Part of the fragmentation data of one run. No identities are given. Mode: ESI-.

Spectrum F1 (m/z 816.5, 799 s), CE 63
168.0   40 | 224.1   16 | 255.2   100 | 256.2   16 | 279.2   92 | 280.2   10 | 281.2   28 | 303.2   40 | 304.2   10 | 305.2   38

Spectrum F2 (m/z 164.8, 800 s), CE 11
117.0   12 | 118.0   14 | 121.0   11 | 121.1   10 | 124.0   12 | 124.9   13 | 129.9   17 | 145.0   20 | 153.0   18 | 164.8   100

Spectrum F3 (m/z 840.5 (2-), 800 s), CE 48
168.0   38 | 255.2   100 | 279.2   23 | 281.2   14 | 283.2   24 | 284.2   11 | 303.2   38 | 327.2   60 | 328.2   16 | 329.2   17

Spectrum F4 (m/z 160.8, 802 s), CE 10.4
127.9   10 | 160.8   100

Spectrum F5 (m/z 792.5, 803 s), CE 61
168.0   13 | 224.1   5 | 255.2   45 | 256.2   8 | 279.2   100 | 280.2   13 | 281.2   34 | 282.2   3

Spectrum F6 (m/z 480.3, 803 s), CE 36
224.1   14 | 255.2   10 | 255.2   100 | 256.2   21 | 259.0   4 | 279.0   5 | 319.0   5 | 335.0   4 | 375.0   5 | 463.0   4

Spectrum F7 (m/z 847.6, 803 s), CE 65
168.0   100 | 169.0   3 | 255.2   3 | 283.3   3 | 307.3   2

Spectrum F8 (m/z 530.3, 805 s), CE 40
153.0   4 | 168.0   3 | 224.1   13 | 225.0   2 | 255.2   100 | 256.2   22 | 297.1   3 | 347.0   2

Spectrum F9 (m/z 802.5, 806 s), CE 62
168.0   25 | 224.1   6 | 235.3   4 | 255.2   5 | 255.2   71 | 256.2   5 | 279.2   100 | 280.2   22 | 281.2   39 | 357.0   3

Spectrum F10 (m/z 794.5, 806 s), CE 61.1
168.0   39 | 224.0   6 | 224.1   12 | 255.2   75 | 256.2   17 | 279.2   82 | 280.2   23 | 281.2   100 | 282.2   15 | 283.3   11

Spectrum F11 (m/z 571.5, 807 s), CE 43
136.2   53 | 148.0   68 | 157.0   55 | 228.6   54 | 315.0   76 | 367.0   77 | 373.0   51 | 389.0   100 | 393.0   49 | 427.0   66

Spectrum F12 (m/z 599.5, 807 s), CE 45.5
168.0   66 | 205.0   67 | 283.3   56 | 341.0   53 | 360.0   55 | 377.0   100 | 379.0   81 | 385.0   55 | 471.0   73 | 481.0   69

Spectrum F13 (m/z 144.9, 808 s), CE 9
105.0   17 | 106.0   41 | 117.0   24 | 127.0   11 | 144.9   100 | 145.0   33

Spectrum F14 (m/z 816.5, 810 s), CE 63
168.0   33 | 224.1   13 | 255.2   100 | 256.2   16 | 279.2   73 | 281.2   23 | 283.3   9 | 303.2   35 | 305.2   36 | 306.2   9

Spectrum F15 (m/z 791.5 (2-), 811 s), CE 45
168.0   8 | 224.1   2 | 255.2   43 | 256.2   5 | 279.2   100 | 280.2   16 | 281.2   18 | 480.3   3

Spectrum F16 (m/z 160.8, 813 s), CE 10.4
118.9   13 | 129.8   3 | 145.0   12 | 160.6   6 | 160.8   100 | 160.9   1

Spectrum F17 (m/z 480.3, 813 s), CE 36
153.0   5 | 168.0   7 | 224.1   8 | 255.2   100 | 256.2   16 | 267.0   5 | 344.0   6 | 357.0   4 | 383.0   6 | 401.0   7

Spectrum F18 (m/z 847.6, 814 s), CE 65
168.0   100 | 169.0   6 | 255.2   3 | 283.3   3 | 284.3   2 | 305.2   4

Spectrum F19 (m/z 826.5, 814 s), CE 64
168.0   51 | 224.1   17 | 255.2   79 | 256.2   15 | 279.2   100 | 281.2   18 | 283.3   14 | 303.2   48 | 305.2   42 | 306.2   11

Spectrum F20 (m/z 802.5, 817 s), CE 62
102.9   5 | 168.0   18 | 224.1   10 | 255.2   60 | 256.2   5 | 256.2   11 | 279.2   100 | 280.2   19 | 281.2   41 | 303.2   5

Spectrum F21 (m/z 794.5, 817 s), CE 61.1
153.0   8 | 168.0   33 | 224.1   6 | 255.2   100 | 256.2   19 | 279.2   69 | 280.2   28 | 281.2   99 | 282.2   21 | 283.3   10

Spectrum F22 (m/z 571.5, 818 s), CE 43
215.0   92 | 217.0   100 | 221.0   68 | 280.0   77 | 282.0   73 | 304.0   98 | 376.0   80 | 387.0   72 | 400.0   99 | 513.0   73

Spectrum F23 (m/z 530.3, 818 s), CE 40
168.0   2 | 224.1   11 | 225.1   3 | 242.1   2 | 255.2   100 | 256.2   18 | 257.2   2

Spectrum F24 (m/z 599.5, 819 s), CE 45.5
202.0   95 | 239.1   70 | 255.0   75 | 323.0   100 | 353.0   90 | 367.0   78 | 398.0   73 | 462.0   85 | 503.0   99 | 562.9   70

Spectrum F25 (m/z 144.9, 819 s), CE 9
102.0   16 | 105.0   38 | 115.0   56 | 117.0   100 | 117.0   27 | 129.0   24 | 144.8   81 | 144.8   26 | 144.9   46 | 145.0   37

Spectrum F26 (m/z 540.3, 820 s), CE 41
153.0   5 | 165.0   9 | 194.0   6 | 224.0   9 | 224.1   14 | 242.1   5 | 255.2   100 | 256.2   18 | 339.0   6 | 443.0   6

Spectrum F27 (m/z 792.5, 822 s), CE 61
168.0   2 | 168.0   10 | 224.1   7 | 255.2   60 | 256.2   10 | 279.2   100 | 280.2   21 | 281.2   44 | 282.2   6 | 283.3   4

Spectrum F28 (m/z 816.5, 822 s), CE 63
168.0   52 | 224.1   14 | 255.2   100 | 256.2   14 | 279.2   86 | 280.2   12 | 281.2   22 | 283.3   15 | 303.2   31 | 305.2   34

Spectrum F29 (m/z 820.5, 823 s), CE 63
168.0   87 | 224.1   8 | 255.2   8 | 279.2   100 | 280.2   21 | 281.2   36 | 283.3   51 | 284.3   14 | 305.2   7 | 307.3   8

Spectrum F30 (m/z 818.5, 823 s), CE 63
168.0   77 | 224.1   7 | 255.2   32 | 256.2   6 | 279.2   100 | 280.2   18 | 281.2   20 | 283.3   34 | 303.2   11 | 305.2   24

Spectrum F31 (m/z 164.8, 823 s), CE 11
103.0   9 | 115.0   21 | 117.0   9 | 120.9   14 | 120.9   8 | 121.0   8 | 121.0   17 | 130.9   9 | 140.0   12 | 164.8   100

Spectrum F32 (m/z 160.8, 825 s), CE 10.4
118.0   17 | 143.8   8 | 143.9   8 | 160.8   100 | 161.0   9

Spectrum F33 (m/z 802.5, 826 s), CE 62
168.0   21 | 255.2   64 | 256.2   10 | 279.2   100 | 280.2   21 | 281.2   5 | 281.2   41 | 282.2   8 | 303.2   5 | 305.2   5

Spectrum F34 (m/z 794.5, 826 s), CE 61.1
168.0   29 | 224.1   12 | 255.2   98 | 256.2   18 | 257.2   8 | 279.2   7 | 279.2   72 | 280.2   24 | 281.2   100 | 282.2   23

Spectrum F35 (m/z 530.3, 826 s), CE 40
121.5   2 | 168.0   5 | 224.1   11 | 255.2   100 | 256.2   4 | 256.2   20 | 267.0   3 | 365.0   2 | 403.0   2

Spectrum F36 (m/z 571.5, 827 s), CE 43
177.1   66 | 289.0   73 | 324.9   77 | 337.0   70 | 341.0   71 | 357.0   63 | 375.0   58 | 377.0   58 | 455.0   100 | 515.0   86

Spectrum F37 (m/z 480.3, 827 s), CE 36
113.1   4 | 224.1   6 | 255.2   100 | 256.2   22 | 273.0   4 | 298.0   5 | 311.0   4 | 391.0   4 | 403.0   5 | 441.0   8

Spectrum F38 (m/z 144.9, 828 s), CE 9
101.0   22 | 105.0   100 | 108.0   39 | 144.8   35 | 144.9   34 | 145.0   65 | 145.0   24

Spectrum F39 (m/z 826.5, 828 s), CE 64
168.0   64 | 255.2   100 | 256.2   24 | 279.2   81 | 280.2   18 | 281.2   32 | 283.3   18 | 303.2   33 | 304.2   13 | 305.2   43

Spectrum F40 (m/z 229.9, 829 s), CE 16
117.0   51 | 141.9   43 | 149.9   36 | 151.9   27 | 168.9   27 | 185.8   28 | 185.9   100 | 186.9   43 | 187.9   82 | 211.9   50

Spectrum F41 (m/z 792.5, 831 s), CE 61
168.0   14 | 169.0   3 | 224.1   8 | 255.2   64 | 256.2   12 | 279.2   100 | 280.2   28 | 281.2   37 | 282.2   2 | 283.2   2

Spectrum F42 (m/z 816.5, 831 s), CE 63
168.0   28 | 224.1   15 | 255.2   100 | 256.2   14 | 279.2   54 | 281.2   19 | 283.3   8 | 303.2   26 | 304.2   9 | 305.2   28

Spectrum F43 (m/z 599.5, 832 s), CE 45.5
106.0   59 | 203.0   54 | 267.0   48 | 269.0   52 | 306.0   54 | 323.0   65 | 341.0   61 | 377.0   100 | 413.0   64 | 427.0   69

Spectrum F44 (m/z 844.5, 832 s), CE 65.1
168.0   100 | 224.1   5 | 279.2   8 | 281.2   5 | 283.3   34 | 284.3   6 | 303.2   21 | 304.2   4 | 305.2   15 | 306.2   4

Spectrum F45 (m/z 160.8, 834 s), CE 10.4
111.0   12 | 118.0   7 | 119.0   1 | 124.0   24 | 124.1   2 | 143.9   8 | 160.8   100

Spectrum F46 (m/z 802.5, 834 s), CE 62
168.0   10 | 224.1   6 | 255.2   70 | 256.2   13 | 266.9   4 | 279.2   100 | 280.2   20 | 281.2   41 | 282.2   5 | 303.2   5

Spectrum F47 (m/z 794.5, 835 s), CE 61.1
153.0   3 | 168.0   18 | 224.1   5 | 255.2   86 | 256.2   15 | 279.2   60 | 280.2   26 | 281.2   100 | 282.2   22 | 283.3   7

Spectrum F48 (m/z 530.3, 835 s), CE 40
153.0   3 | 168.0   3 | 224.1   8 | 255.2   100 | 256.2   18 | 289.0   3 | 327.0   2 | 405.0   3

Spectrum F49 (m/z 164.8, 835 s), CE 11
117.0   32 | 121.0   31 | 124.0   11 | 129.9   6 | 164.8   100

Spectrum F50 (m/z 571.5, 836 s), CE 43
165.1   90 | 241.0   92 | 297.3   81 | 322.0   84 | 329.0   82 | 341.0   100 | 349.0   94 | 360.0   82 | 415.0   87 | 555.0   91

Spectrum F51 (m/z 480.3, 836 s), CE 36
111.0   5 | 143.0   5 | 168.0   7 | 221.8   5 | 255.2   10 | 255.2   100 | 256.2   27 | 317.0   5 | 355.0   5 | 440.9   6

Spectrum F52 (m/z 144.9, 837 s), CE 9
104.0   25 | 117.0   29 | 125.0   36 | 126.0   31 | 130.9   14 | 144.9   100

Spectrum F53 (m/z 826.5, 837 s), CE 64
168.0   55 | 224.1   17 | 255.2   78 | 256.2   15 | 279.2   100 | 280.2   14 | 281.2   30 | 283.3   25 | 303.2   42 | 305.2   40

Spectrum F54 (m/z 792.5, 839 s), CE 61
153.0   2 | 168.0   18 | 224.1   8 | 255.2   68 | 256.2   14 | 257.2   2 | 279.2   100 | 280.2   19 | 281.2   31 | 282.2   3

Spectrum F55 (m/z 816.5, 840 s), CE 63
168.0   27 | 224.1   14 | 255.2   100 | 256.2   12 | 279.2   93 | 280.2   10 | 281.2   13 | 303.2   35 | 304.2   15 | 305.2   39

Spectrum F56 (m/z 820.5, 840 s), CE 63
168.0   60 | 224.1   7 | 255.2   8 | 279.2   100 | 280.2   17 | 281.2   24 | 283.3   45 | 284.3   8 | 305.2   10 | 307.3   6

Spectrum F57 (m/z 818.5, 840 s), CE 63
168.0   44 | 255.2   32 | 256.2   7 | 279.2   100 | 280.2   21 | 281.2   18 | 283.3   37 | 303.2   9 | 305.2   21 | 307.3   8

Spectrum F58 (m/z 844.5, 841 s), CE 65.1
168.0   100 | 224.1   3 | 259.2   4 | 281.2   4 | 283.3   38 | 284.3   5 | 303.2   20 | 304.2   6 | 305.2   21 | 306.2   5

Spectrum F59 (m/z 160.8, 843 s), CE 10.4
104.0   26 | 117.0   5 | 118.0   21 | 119.0   16 | 127.9   15 | 143.0   9 | 143.9   27 | 160.8   100

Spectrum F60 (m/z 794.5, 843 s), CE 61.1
168.0   30 | 224.1   8 | 255.2   97 | 256.2   20 | 257.2   5 | 279.2   85 | 280.2   32 | 281.2   100 | 282.2   12 | 283.3   8

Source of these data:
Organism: Homo sapiens
MS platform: Agilent 6550 QTOF
Study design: Case-control metabolomics of follicular fluid from women undergoing IVF, comparing women with unexplained infertility to controls whose male partners had abnormal semen parameters. Samples were analysed by HILIC and reversed-phase LC-MS/MS in positive and negative modes.
Run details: method: RPLC negative mode; material: follicular fluid; sample source: Follicular fluid; fertility status: Control
Data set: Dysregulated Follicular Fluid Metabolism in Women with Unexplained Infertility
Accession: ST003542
